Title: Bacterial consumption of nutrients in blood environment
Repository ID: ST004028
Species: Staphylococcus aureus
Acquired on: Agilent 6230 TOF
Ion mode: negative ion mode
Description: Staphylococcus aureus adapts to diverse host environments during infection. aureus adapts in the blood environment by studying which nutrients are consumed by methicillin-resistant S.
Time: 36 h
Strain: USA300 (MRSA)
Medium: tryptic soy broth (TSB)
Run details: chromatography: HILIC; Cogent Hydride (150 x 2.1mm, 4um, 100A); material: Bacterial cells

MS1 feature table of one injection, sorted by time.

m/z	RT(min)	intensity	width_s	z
803.429	4.84	1.4e4	26	1
484.238	4.84	1.4e4	9	-
311.093	4.84	1.4e4	4	-
568.311	4.84	1.3e4	7	-
516.252	4.84	1.3e4	12	-
220.072	4.84	1.3e4	12	-
518.235	4.84	1.2e4	13	-
510.320	4.84	1.1e4	16	-
625.333	4.84	1.0e4	4	-
338.126	4.84	9.8e3	9	-
694.446	4.84	8.7e3	19	-
435.220	4.86	4.3e4	9	-
202.103	4.86	3.7e4	16	-
356.069	4.86	3.7e4	4	-
380.093	4.86	3.5e4	33	-
270.090	4.86	2.7e4	6	-
316.043	4.86	2.0e4	6	-
607.298	4.86	1.5e4	21	-
308.125	4.86	1.4e4	8	-
589.264	4.86	1.3e4	7	-
543.253	4.86	1.3e4	15	-
306.013	4.86	1.0e4	5	-
431.207	4.88	5.3e4	7	-
309.112	4.88	5.1e4	15	-
320.093	4.88	4.2e4	4	-
451.124	4.88	3.7e4	14	-
542.281	4.88	2.5e4	9	-
348.071	4.88	2.5e4	7	-
566.278	4.88	1.9e4	5	-
617.286	4.88	1.7e4	5	-
628.309	4.88	1.4e4	12	-
769.331	4.88	1.3e4	6	-
243.063	4.88	9.7e3	7	-
382.143	4.88	9.3e3	7	-
503.281	4.89	4.9e4	5	1
218.040	4.89	4.8e4	7	-
310.098	4.89	4.2e4	17	-
718.413	4.89	4.0e4	6	-
378.163	4.89	4.0e4	11	-
585.286	4.89	3.9e4	13	-
